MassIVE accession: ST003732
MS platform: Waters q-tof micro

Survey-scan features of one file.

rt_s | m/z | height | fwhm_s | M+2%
355 | 775.605 | 1.0e4 | 4 | -
355 | 921.713 | 2.4e3 | 5 | -
355 | 874.674 | 2.4e3 | 3 | -
355 | 746.599 | 2.0e3 | 3 | -
355 | 916.671 | 1.6e3 | 3 | -
355 | 657.555 | 1.5e3 | 1 | -
356 | 770.571 | 4.0e3 | 3 | 13
356 | 686.527 | 3.0e3 | 2 | -
356 | 804.644 | 2.4e3 | 2 | -
356 | 695.548 | 2.3e3 | 3 | -
356 | 677.545 | 2.2e3 | 1 | -
356 | 607.569 | 1.6e3 | 2 | -
356 | 856.672 | 1.5e3 | 1 | -
356 | 686.581 | 1.4e3 | 2 | -
356 | 695.559 | 3.5e3 | 2 | -
356 | 686.512 | 2.5e3 | 2 | -
356 | 858.685 | 1.8e3 | 2 | -
356 | 920.710 | 4.0e3 | 4 | -
356 | 770.591 | 2.2e3 | 2 | -
356 | 711.528 | 2.2e3 | 2 | -
356 | 804.656 | 1.7e3 | 2 | -
356 | 788.643 | 1.6e3 | 3 | -
356 | 693.521 | 1.5e3 | 2 | -
357 | 694.611 | 2.0e3 | 6 | -
357 | 631.521 | 2.3e3 | 4 | -
357 | 631.530 | 3.7e3 | 3 | -
357 | 826.621 | 2.4e3 | 2 | -
357 | 647.503 | 2.7e3 | 4 | -
357 | 657.542 | 2.3e3 | 2 | -
357 | 673.512 | 1.7e3 | 1 | -
357 | 906.699 | 1.5e3 | 3 | -
357 | 653.546 | 3.3e3 | 3 | -
357 | 837.682 | 3.1e3 | 2 | -
358 | 822.620 | 9.0e3 | 2 | -
358 | 654.620 | 1.8e3 | 2 | -
358 | 842.718 | 1.7e3 | 3 | -
358 | 766.656 | 1.1e4 | 2 | 16
358 | 830.664 | 9.1e3 | 6 | -
358 | 654.611 | 1.4e3 | 4 | -
358 | 823.619 | 4.2e3 | 1 | -
